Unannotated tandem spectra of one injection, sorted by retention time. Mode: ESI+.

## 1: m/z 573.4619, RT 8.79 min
* (59.0631,100%)
* (183.1762,10%)
* (185.1549,5%)
* (348.1817,7%)
* (348.2067,5%)
* (349.1850,13%)
* (384.3147,7%)
* (404.2494,11%)
* (415.2747,7%)
* (460.3070,29%)
* (461.2899,4%)
* (461.3047,28%)
* (461.3288,13%)
* (488.2099,4%)
* (555.5375,8%)
* (555.5665,8%)
* (556.3408,8%)
* (556.4051,8%)

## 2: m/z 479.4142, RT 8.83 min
* (88.1133,100%)
* (89.1163,23%)

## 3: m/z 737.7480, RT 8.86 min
* (88.1133,56%)
* (264.2688,13%)
* (614.6226,6%)
* (632.6347,68%)
* (650.6442,25%)
* (737.7474,100%)

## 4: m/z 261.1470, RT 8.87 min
* (71.9492,9%)
* (98.9759,100%)
* (99.9806,45%)
* (139.9960,29%)
* (141.0069,34%)
* (141.0352,19%)
* (141.0437,7%)
* (142.0359,10%)
* (158.9977,43%)
* (159.0351,57%)
* (159.9996,17%)
* (160.0372,35%)
* (161.1218,11%)
* (177.0805,22%)
* (201.0275,16%)
* (201.0543,24%)
* (201.0672,70%)
* (244.2034,9%)

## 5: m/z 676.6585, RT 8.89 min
* (262.2543,9%)
* (264.2680,19%)
* (616.1786,4%)
* (628.6336,3%)
* (640.6418,10%)
* (658.6483,100%)
* (676.6497,72%)

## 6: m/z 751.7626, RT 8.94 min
* (88.1132,28%)
* (102.1290,6%)
* (264.2662,3%)
* (278.2853,3%)
* (310.3087,5%)
* (311.3115,4%)
* (616.6509,2%)
* (633.6349,3%)
* (634.6515,19%)
* (646.6487,19%)
* (652.6578,37%)
* (664.6589,10%)
* (709.3826,2%)
* (710.3828,51%)
* (711.3759,3%)
* (716.6340,2%)
* (749.1474,2%)
* (751.7633,100%)

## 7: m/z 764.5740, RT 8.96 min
* (88.1139,3%)
* (102.1287,3%)
* (278.2845,3%)
* (279.2895,2%)
* (369.3518,1%)
* (579.5344,26%)
* (617.1829,4%)
* (629.6440,2%)
* (646.6519,4%)
* (647.6565,27%)
* (659.6547,1%)
* (665.6623,8%)
* (677.6534,1%)
* (764.5811,100%)

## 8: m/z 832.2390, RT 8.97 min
* (147.0665,1%)
* (184.0740,2%)
* (207.0315,1%)
* (221.0837,3%)
* (267.0006,1%)
* (281.0519,6%)
* (295.1072,1%)
* (341.0178,2%)
* (355.0709,21%)
* (400.9858,1%)
* (415.0373,2%)
* (429.0901,3%)
* (503.1056,4%)
* (577.1301,1%)
* (815.2107,1%)
* (832.2416,100%)

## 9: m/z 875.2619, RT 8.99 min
* (59.0633,6%)
* (184.0729,3%)
* (413.2658,1%)
* (575.5038,1%)
* (577.5215,2%)
* (601.6299,1%)
* (674.6204,5%)
* (743.4704,1%)
* (787.6033,4%)
* (788.6016,5%)
* (788.6274,5%)
* (812.4556,2%)
* (815.6389,3%)
* (822.5037,1%)
* (840.6969,1%)
* (857.1604,1%)
* (857.5798,1%)
* (875.2695,100%)

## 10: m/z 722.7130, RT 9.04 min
* (59.0630,10%)
* (369.3531,2%)
* (423.3677,1%)
* (425.3719,1%)
* (452.2176,1%)
* (579.5452,1%)
* (581.5435,1%)
* (607.5637,6%)
* (622.6569,1%)
* (623.6574,3%)
* (635.6538,1%)
* (646.6490,3%)
* (664.6696,1%)
* (687.6361,1%)
* (704.6922,1%)
* (705.4948,1%)
* (722.7119,100%)

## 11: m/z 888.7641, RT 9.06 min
* (571.4738,5%)
* (573.4847,6%)
* (575.5024,9%)
* (577.5176,5%)
* (597.4865,16%)
* (835.7110,5%)
* (853.7289,100%)
* (888.7574,94%)

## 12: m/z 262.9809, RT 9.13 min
* (82.9977,15%)
* (98.9722,9%)
* (101.0090,28%)
* (101.9515,35%)
* (101.9723,7%)
* (104.9939,36%)
* (142.9770,14%)
* (143.0175,13%)
* (143.0325,6%)
* (143.0548,43%)
* (162.0078,21%)
* (181.0040,7%)
* (203.0299,6%)
* (203.0420,10%)
* (203.0754,26%)
* (203.1126,38%)
* (235.0927,9%)
* (262.9819,100%)

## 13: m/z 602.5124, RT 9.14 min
* (88.0767,2%)
* (88.1132,30%)
* (191.0688,2%)
* (192.0720,1%)
* (236.2375,2%)
* (525.2197,1%)
* (567.5538,1%)
* (584.5725,10%)
* (600.6591,2%)
* (602.5187,100%)

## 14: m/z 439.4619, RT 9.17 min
* (88.1138,100%)
* (102.1261,8%)
* (109.1049,4%)
* (239.1503,25%)
* (255.1338,3%)
* (292.1536,3%)
* (313.1827,7%)
* (319.1972,11%)
* (338.2052,4%)
* (352.3530,47%)
* (379.2247,15%)
* (422.3488,16%)
* (439.4655,85%)

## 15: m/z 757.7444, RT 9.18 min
* (55.0570,2%)
* (83.0869,4%)
* (100.1132,55%)
* (337.2420,3%)
* (338.2464,2%)
* (697.5881,8%)
* (757.7424,100%)

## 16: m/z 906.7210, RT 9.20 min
* (184.0709,1%)
* (311.2594,3%)
* (337.2769,1%)
* (571.4689,1%)
* (579.5275,1%)
* (585.4503,4%)
* (587.4662,3%)
* (595.4732,13%)
* (597.4871,23%)
* (599.4960,1%)
* (605.4722,2%)
* (621.4891,2%)
* (623.4973,3%)
* (633.5175,1%)
* (647.5037,3%)
* (649.5182,1%)
* (889.6891,12%)
* (906.7200,100%)

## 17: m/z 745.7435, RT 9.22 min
* (88.0762,36%)
* (88.1130,100%)

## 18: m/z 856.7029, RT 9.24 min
* (545.4552,100%)
* (547.4690,68%)
* (549.4877,24%)
* (573.4884,20%)
* (574.4922,14%)
* (578.5275,15%)
* (597.4842,23%)
* (599.5026,27%)
* (600.5056,38%)
* (625.5159,59%)
* (680.6243,16%)
* (761.5088,99%)
* (773.5417,59%)
* (791.5552,85%)
* (796.5566,23%)
* (821.5936,40%)
* (838.7278,14%)
* (839.6711,34%)

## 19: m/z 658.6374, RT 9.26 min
* (360.3517,16%)
* (369.3515,11%)
* (640.6290,100%)
* (658.6461,82%)

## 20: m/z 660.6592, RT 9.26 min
* (252.2678,2%)
* (264.2686,27%)
* (282.2792,4%)
* (292.2973,4%)
* (369.3496,1%)
* (370.3587,1%)
* (371.3526,1%)
* (387.3654,1%)
* (630.6553,2%)
* (642.6431,15%)
* (660.6639,100%)

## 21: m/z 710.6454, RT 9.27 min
* (369.3522,32%)
* (437.3638,55%)
* (465.3845,5%)
* (523.4722,8%)
* (551.5033,100%)
* (675.6210,3%)

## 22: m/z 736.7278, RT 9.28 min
* (59.0619,9%)
* (178.9994,14%)
* (431.2845,28%)
* (433.2671,8%)
* (437.3635,21%)
* (439.3771,12%)
* (463.3778,46%)
* (465.3986,16%)
* (491.4090,11%)
* (549.4859,84%)
* (577.5175,44%)
* (619.6615,8%)
* (637.6687,46%)
* (683.5665,12%)
* (701.5767,64%)
* (701.6614,7%)
* (719.5870,13%)
* (736.7296,100%)

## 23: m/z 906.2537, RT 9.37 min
* (207.0300,1%)
* (221.0852,3%)
* (267.0015,1%)
* (281.0512,3%)
* (295.1008,2%)
* (341.0172,5%)
* (355.0697,11%)
* (369.1248,1%)
* (400.9817,1%)
* (415.0326,1%)
* (429.0882,17%)
* (489.0578,1%)
* (503.1099,2%)
* (577.1247,1%)
* (651.1371,1%)
* (889.2389,1%)
* (889.6953,1%)
* (906.2590,100%)

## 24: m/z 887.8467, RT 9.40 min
* (88.1130,8%)
* (184.0717,2%)
* (264.2676,1%)
* (502.4972,2%)
* (574.4885,1%)
* (575.4999,2%)
* (576.5031,2%)
* (576.5256,1%)
* (578.5226,1%)
* (600.4966,1%)
* (614.4849,1%)
* (770.7237,1%)
* (782.7392,13%)
* (786.5977,5%)
* (788.7456,3%)
* (800.7491,6%)
* (870.7272,4%)
* (887.8529,100%)

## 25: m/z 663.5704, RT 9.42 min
* (277.2159,13%)
* (295.2252,28%)
* (369.3517,100%)
* (551.3325,4%)
* (562.3989,5%)
* (607.3914,4%)
* (663.5649,80%)

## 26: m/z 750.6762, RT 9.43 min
* (88.1129,12%)
* (451.3755,2%)
* (477.3923,9%)
* (479.4096,6%)
* (505.4304,3%)
* (549.4844,45%)
* (750.6656,100%)

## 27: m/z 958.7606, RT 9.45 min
* (88.1125,2%)
* (361.2734,1%)
* (599.4897,2%)
* (605.5577,3%)
* (613.4728,2%)
* (615.5050,1%)
* (623.5026,2%)
* (637.4857,2%)
* (645.4819,1%)
* (647.5034,17%)
* (649.5181,19%)
* (671.4954,2%)
* (821.4636,2%)
* (851.5165,1%)
* (898.5862,1%)
* (923.6934,1%)
* (941.7269,7%)
* (958.7479,100%)

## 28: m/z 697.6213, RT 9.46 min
* (59.0634,6%)
* (88.1127,1%)
* (370.3511,4%)
* (514.4351,1%)
* (521.1458,1%)
* (580.5380,7%)
* (582.5521,11%)
* (582.6998,1%)
* (637.5759,1%)
* (679.6526,1%)
* (680.4403,1%)
* (680.5103,1%)
* (680.6465,1%)
* (697.6216,100%)

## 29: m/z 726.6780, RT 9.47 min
* (88.0746,1%)
* (88.1123,10%)
* (326.3137,1%)
* (441.4088,1%)
* (453.3893,1%)
* (467.4221,1%)
* (481.4100,2%)
* (495.4431,1%)
* (509.4417,1%)
* (523.4734,2%)
* (663.6900,1%)
* (667.4407,1%)
* (691.6545,2%)
* (691.6757,1%)
* (708.6862,1%)
* (709.5695,1%)
* (724.3060,1%)
* (726.6720,100%)

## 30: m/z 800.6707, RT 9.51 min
* (184.0712,6%)
* (264.2686,5%)
* (392.2892,2%)
* (479.4106,5%)
* (501.3974,6%)
* (502.4947,2%)
* (516.4755,6%)
* (520.5085,10%)
* (527.4048,11%)
* (544.5074,14%)
* (577.5182,25%)
* (599.5061,2%)
* (699.5000,2%)
* (765.7122,2%)
* (782.5894,2%)
* (782.7433,6%)
* (783.7089,2%)
* (800.6714,100%)

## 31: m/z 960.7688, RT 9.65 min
* (615.4805,1%)
* (615.5055,2%)
* (647.5060,2%)
* (649.5159,32%)
* (651.5321,5%)
* (661.4803,1%)
* (673.5169,1%)
* (925.7058,1%)
* (925.7865,3%)
* (943.7403,11%)
* (960.7694,100%)

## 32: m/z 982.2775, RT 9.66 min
* (221.0856,2%)
* (281.0502,5%)
* (341.0125,2%)
* (355.0691,3%)
* (356.0662,2%)
* (429.0874,3%)
* (430.0836,3%)
* (431.0767,2%)
* (503.1134,1%)
* (504.1073,1%)
* (505.0978,4%)
* (656.4888,2%)
* (897.6920,13%)
* (964.7172,2%)
* (964.7662,1%)
* (965.2530,1%)
* (965.7301,5%)
* (982.2706,100%)

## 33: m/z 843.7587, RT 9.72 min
* (261.2213,8%)
* (262.2243,4%)
* (543.4398,5%)
* (544.4416,10%)
* (545.4550,42%)
* (546.4587,71%)
* (547.4708,56%)
* (548.4741,100%)
* (571.4719,23%)
* (572.4751,48%)
* (573.4881,5%)
* (574.4881,12%)
* (597.4868,31%)
* (598.4903,80%)
* (599.5003,8%)
* (600.5053,21%)
* (808.6867,15%)
* (826.6971,84%)

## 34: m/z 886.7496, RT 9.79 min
* (88.1124,1%)
* (551.4990,3%)
* (565.4851,1%)
* (573.4870,3%)
* (575.5013,22%)
* (577.5170,40%)
* (587.4683,1%)
* (599.5012,9%)
* (601.5176,8%)
* (603.5303,1%)
* (613.4818,2%)
* (851.7103,1%)
* (869.7147,15%)
* (886.7440,100%)

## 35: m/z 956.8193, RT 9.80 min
* (88.1135,11%)
* (100.1110,3%)
* (597.4780,5%)
* (621.4923,3%)
* (623.5102,13%)
* (635.4955,22%)
* (637.5147,7%)
* (659.5025,8%)
* (673.5060,4%)
* (798.6611,9%)
* (871.6876,4%)
* (874.6917,100%)
* (874.7366,12%)
* (898.6985,21%)
* (924.7708,5%)
* (939.7399,15%)

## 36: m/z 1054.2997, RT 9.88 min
* (184.0752,3%)
* (185.0711,1%)
* (207.0304,1%)
* (221.0859,2%)
* (267.0079,1%)
* (281.0504,4%)
* (295.1016,2%)
* (341.0171,2%)
* (355.0710,13%)
* (415.0300,1%)
* (429.0851,8%)
* (503.1053,5%)
* (577.1106,1%)
* (577.1365,1%)
* (1021.2118,1%)
* (1035.8821,1%)
* (1037.2803,2%)
* (1054.2893,100%)

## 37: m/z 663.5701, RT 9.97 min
* (88.1125,4%)
* (102.1304,4%)
* (135.1197,2%)
* (175.1616,2%)
* (217.2036,3%)
* (229.1952,2%)
* (369.3509,50%)
* (383.1535,6%)
* (383.3629,2%)
* (439.2086,4%)
* (495.2706,15%)
* (551.3156,3%)
* (551.3346,4%)
* (562.3988,13%)
* (576.4095,8%)
* (576.4276,4%)
* (607.3868,21%)
* (663.5765,100%)

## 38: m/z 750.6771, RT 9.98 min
* (88.0778,3%)
* (88.1134,66%)
* (102.1262,3%)
* (445.2902,3%)
* (477.4323,3%)
* (609.5350,4%)
* (663.4784,3%)
* (715.7374,10%)
* (733.5885,11%)
* (733.6700,3%)
* (733.7446,10%)
* (750.6716,100%)

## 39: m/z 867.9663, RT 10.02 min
* (88.1124,100%)
* (89.1168,31%)
* (551.4866,9%)
* (552.5090,11%)
* (553.5062,13%)
* (562.7945,19%)
* (563.8002,12%)
* (563.8117,18%)
* (564.7964,35%)
* (564.8153,11%)
* (565.7961,38%)
* (578.5228,57%)
* (579.5206,67%)
* (580.5298,80%)
* (594.5157,19%)
* (611.8831,47%)
* (799.6825,13%)
* (850.6977,24%)

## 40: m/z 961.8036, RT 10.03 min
* (59.0624,5%)
* (597.4867,2%)
* (599.5013,3%)
* (601.5172,2%)
* (651.5247,1%)
* (876.7128,14%)
* (879.7315,2%)
* (901.6813,2%)
* (901.7150,4%)
* (903.7272,4%)
* (926.7585,1%)
* (926.8040,1%)
* (944.7855,1%)
* (961.7943,100%)

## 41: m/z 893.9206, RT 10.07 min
* (88.1129,100%)
* (89.1160,26%)
* (575.3877,14%)
* (576.3899,13%)
* (576.5035,20%)
* (577.5117,23%)
* (578.5200,26%)
* (579.5307,26%)
* (580.5276,25%)
* (605.5417,35%)
* (606.5482,15%)
* (825.7023,17%)
* (828.6611,46%)
* (858.7040,46%)
* (876.6996,10%)
* (876.7585,12%)
* (890.9938,11%)
* (893.9315,13%)

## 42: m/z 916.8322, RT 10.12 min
* (88.1135,45%)
* (601.5195,7%)
* (603.5343,21%)
* (899.7682,3%)
* (913.9017,2%)
* (916.8258,100%)

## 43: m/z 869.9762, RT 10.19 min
* (113.0988,6%)
* (184.0721,6%)
* (264.2687,9%)
* (265.2695,8%)
* (266.2802,9%)
* (365.3681,5%)
* (547.4873,4%)
* (549.4756,6%)
* (572.5865,4%)
* (575.5097,28%)
* (589.5907,4%)
* (596.4735,13%)
* (598.5917,7%)
* (599.5262,4%)
* (782.5761,100%)

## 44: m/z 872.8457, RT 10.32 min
* (203.1792,5%)
* (269.2257,5%)
* (287.2375,9%)
* (313.2739,10%)
* (551.5029,100%)
* (573.4866,14%)
* (575.5029,45%)
* (577.5150,11%)
* (599.5025,74%)
* (601.5178,8%)
* (855.7416,32%)

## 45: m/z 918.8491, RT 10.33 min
* (88.1131,50%)
* (603.5317,2%)
* (605.5491,2%)
* (612.8856,2%)
* (613.8906,25%)
* (614.8929,18%)
* (915.9037,2%)
* (918.8401,100%)

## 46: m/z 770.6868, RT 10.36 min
* (100.1116,100%)
* (184.0727,34%)
* (341.1754,40%)
* (370.3491,9%)
* (752.7745,9%)

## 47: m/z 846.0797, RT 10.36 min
* (184.0760,13%)
* (546.5549,100%)

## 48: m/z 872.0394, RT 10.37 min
* (262.2505,8%)
* (265.2774,15%)
* (573.4847,11%)
* (574.4965,100%)
* (574.5753,22%)
* (575.5158,56%)
* (577.5224,22%)
* (598.4689,68%)
* (614.6102,17%)
* (853.7201,41%)
* (853.7411,41%)

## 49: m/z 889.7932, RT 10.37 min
* (339.2936,2%)
* (567.5215,2%)
* (573.4834,2%)
* (575.5007,8%)
* (577.5151,8%)
* (579.5452,1%)
* (590.5186,2%)
* (591.5245,2%)
* (592.5359,2%)
* (601.5160,10%)
* (603.5301,5%)
* (607.5211,2%)
* (632.6243,3%)
* (633.6396,8%)
* (857.7380,2%)
* (871.8628,11%)
* (874.7748,3%)
* (889.7900,100%)

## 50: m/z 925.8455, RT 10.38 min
* (203.1791,8%)
* (269.2263,8%)
* (287.2377,12%)
* (288.2402,6%)
* (339.2890,6%)
* (341.3052,7%)
* (577.5190,14%)
* (578.5223,21%)
* (603.5343,60%)
* (604.5383,100%)
* (623.5033,13%)
* (624.5076,29%)
* (625.5189,14%)
* (626.5222,30%)
* (627.5359,13%)
* (628.5377,27%)
* (652.5377,10%)
* (908.7787,50%)

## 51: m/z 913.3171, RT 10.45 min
* (264.2682,5%)
* (287.2355,5%)
* (591.5342,40%)
* (592.5391,22%)
* (608.8607,20%)
* (609.8648,25%)
* (610.8691,19%)
* (611.8766,12%)
* (612.8879,8%)
* (613.5170,9%)
* (625.5131,8%)
* (626.5211,5%)
* (627.5353,5%)
* (894.8589,21%)
* (895.7809,5%)
* (895.8640,9%)
* (896.7767,9%)
* (913.3172,100%)

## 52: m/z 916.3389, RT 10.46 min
* (610.8721,3%)
* (611.8786,39%)
* (612.8837,36%)
* (613.8890,13%)
* (614.8949,1%)
* (916.3379,100%)

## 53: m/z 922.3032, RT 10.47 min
* (88.1131,3%)
* (339.2982,1%)
* (575.4935,1%)
* (577.5161,4%)
* (578.5283,1%)
* (579.5247,1%)
* (601.5013,1%)
* (601.5247,2%)
* (606.5445,1%)
* (615.8868,1%)
* (616.9015,1%)
* (623.5018,1%)
* (625.5252,2%)
* (649.5240,1%)
* (905.3499,1%)
* (905.7563,2%)
* (919.7749,1%)
* (922.2984,100%)

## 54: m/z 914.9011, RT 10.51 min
* (587.5048,4%)
* (589.5192,13%)
* (591.5336,10%)
* (599.5074,7%)
* (601.5187,69%)
* (603.5352,18%)
* (610.8726,3%)
* (615.5345,100%)
* (617.5504,77%)
* (627.5338,14%)
* (629.5516,9%)
* (632.6350,13%)
* (634.6432,8%)
* (641.5535,5%)
* (650.6452,4%)
* (896.8785,12%)
* (897.7911,32%)

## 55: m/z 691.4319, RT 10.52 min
* (147.1171,4%)
* (161.1330,4%)
* (369.3514,90%)
* (370.3552,100%)
* (674.5941,4%)

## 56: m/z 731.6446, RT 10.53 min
* (59.0624,31%)
* (184.0762,15%)
* (410.3761,6%)
* (695.5864,3%)
* (731.6397,100%)

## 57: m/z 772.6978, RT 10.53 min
* (83.0865,1%)
* (100.1128,28%)
* (184.0702,1%)
* (343.1972,4%)
* (344.1981,2%)
* (370.3554,1%)
* (772.6911,100%)

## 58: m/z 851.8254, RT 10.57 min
* (549.4866,4%)
* (550.4918,7%)
* (551.5032,36%)
* (552.5068,63%)
* (577.5189,55%)
* (578.5219,100%)
* (580.5361,6%)

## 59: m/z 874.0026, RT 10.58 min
* (265.2607,34%)
* (552.5084,38%)
* (573.4969,25%)
* (574.4919,50%)
* (575.5045,93%)
* (576.5074,100%)
* (576.6052,76%)
* (577.5125,44%)
* (578.5110,29%)
* (599.5035,19%)
* (600.4899,78%)
* (600.5196,52%)
* (601.5205,45%)
* (602.5150,19%)
* (786.6209,19%)
* (855.7587,31%)
* (856.7603,75%)
* (856.8470,54%)

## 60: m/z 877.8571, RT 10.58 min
* (265.2527,5%)
* (575.5026,22%)
* (576.5056,36%)
* (577.5157,76%)
* (578.5194,100%)
* (579.5329,19%)
* (580.5349,30%)
* (603.5317,61%)
* (604.5356,87%)
* (605.5513,4%)
* (606.5492,6%)
* (860.7776,16%)
* (875.0029,4%)

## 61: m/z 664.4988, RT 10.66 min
* (367.3336,7%)
* (369.3504,100%)
* (440.1967,4%)
* (552.3483,5%)
* (608.3951,5%)
* (629.5350,9%)
* (647.4221,6%)
* (647.4359,4%)

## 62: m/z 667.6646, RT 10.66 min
* (135.1171,4%)
* (147.1172,5%)
* (161.1327,6%)
* (175.1483,3%)
* (243.2113,4%)
* (369.3509,86%)
* (370.3546,100%)

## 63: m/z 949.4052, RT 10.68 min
* (88.1147,5%)
* (102.1277,3%)
* (563.5111,2%)
* (565.5208,4%)
* (577.5179,3%)
* (591.5359,5%)
* (612.8582,1%)
* (612.8897,9%)
* (612.9094,2%)
* (613.8838,2%)
* (613.9048,10%)
* (643.9164,1%)
* (644.9428,31%)
* (645.9480,16%)
* (946.6942,2%)
* (949.4001,100%)

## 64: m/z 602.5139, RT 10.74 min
* (88.1135,50%)
* (252.2629,2%)
* (602.5208,100%)

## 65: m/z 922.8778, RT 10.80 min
* (74.0978,3%)
* (88.1130,6%)
* (575.5075,1%)
* (577.5018,2%)
* (601.5193,5%)
* (605.5559,2%)
* (613.8855,2%)
* (617.9113,2%)
* (623.4873,1%)
* (623.5155,3%)
* (625.5102,4%)
* (634.8592,1%)
* (649.5240,3%)
* (862.7819,2%)
* (905.7422,2%)
* (919.8260,1%)
* (920.3476,1%)
* (922.8682,100%)

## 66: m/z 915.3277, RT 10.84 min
* (575.5059,2%)
* (601.4987,1%)
* (610.8730,27%)
* (610.9061,1%)
* (611.8753,29%)
* (612.8820,20%)
* (613.8813,5%)
* (613.9111,2%)
* (641.5555,2%)
* (855.7890,15%)
* (855.8204,2%)
* (909.8008,9%)
* (915.3314,100%)

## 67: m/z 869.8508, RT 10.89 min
* (579.5330,10%)
* (580.5355,54%)
* (581.5395,100%)
* (582.5430,81%)

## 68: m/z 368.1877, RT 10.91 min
* (60.0819,21%)
* (84.0797,57%)
* (88.1142,97%)
* (89.1121,13%)
* (102.1291,100%)
* (110.0750,7%)
* (116.1465,42%)
* (127.0889,8%)
* (197.1107,81%)
* (242.0853,11%)
* (261.2561,22%)
* (267.1427,45%)
* (268.1333,23%)
* (280.0945,23%)
* (281.0922,23%)
* (281.2094,35%)
* (308.1665,12%)
* (333.2609,38%)

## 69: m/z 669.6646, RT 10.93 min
* (369.3519,72%)
* (370.3553,100%)

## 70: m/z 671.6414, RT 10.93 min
* (303.2293,14%)
* (369.3528,25%)
* (370.3538,73%)
* (371.3576,100%)
* (372.3613,43%)
* (671.6420,42%)

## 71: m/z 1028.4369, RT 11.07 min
* (634.9366,41%)
* (635.9393,81%)
* (636.9310,8%)
* (760.0340,3%)
* (761.0104,8%)
* (761.0350,6%)
* (903.3432,4%)
* (1028.4391,100%)

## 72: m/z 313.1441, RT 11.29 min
* (65.0410,3%)
* (84.0839,4%)
* (88.1127,5%)
* (91.0553,72%)
* (102.1269,4%)
* (105.0300,6%)
* (149.0234,100%)
* (205.0867,25%)
* (226.1561,4%)
* (252.9689,5%)
* (254.1497,5%)
* (269.0368,12%)
* (313.1425,43%)

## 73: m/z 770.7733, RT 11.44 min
* (184.0742,4%)
* (277.2148,3%)
* (305.2457,2%)
* (473.5104,2%)
* (475.5240,20%)
* (492.5556,4%)
* (529.5022,2%)
* (753.7450,60%)
* (770.7772,100%)

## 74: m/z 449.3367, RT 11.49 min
* (59.0629,45%)
* (88.1130,2%)
* (102.1281,2%)
* (350.3416,5%)
* (366.1879,1%)
* (366.2138,1%)
* (449.3392,100%)

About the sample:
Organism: Homo sapiens
Method: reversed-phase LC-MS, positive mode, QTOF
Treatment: peak exercise
Clinical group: scleroderma, low risk of PAH
Material: plasma
Project: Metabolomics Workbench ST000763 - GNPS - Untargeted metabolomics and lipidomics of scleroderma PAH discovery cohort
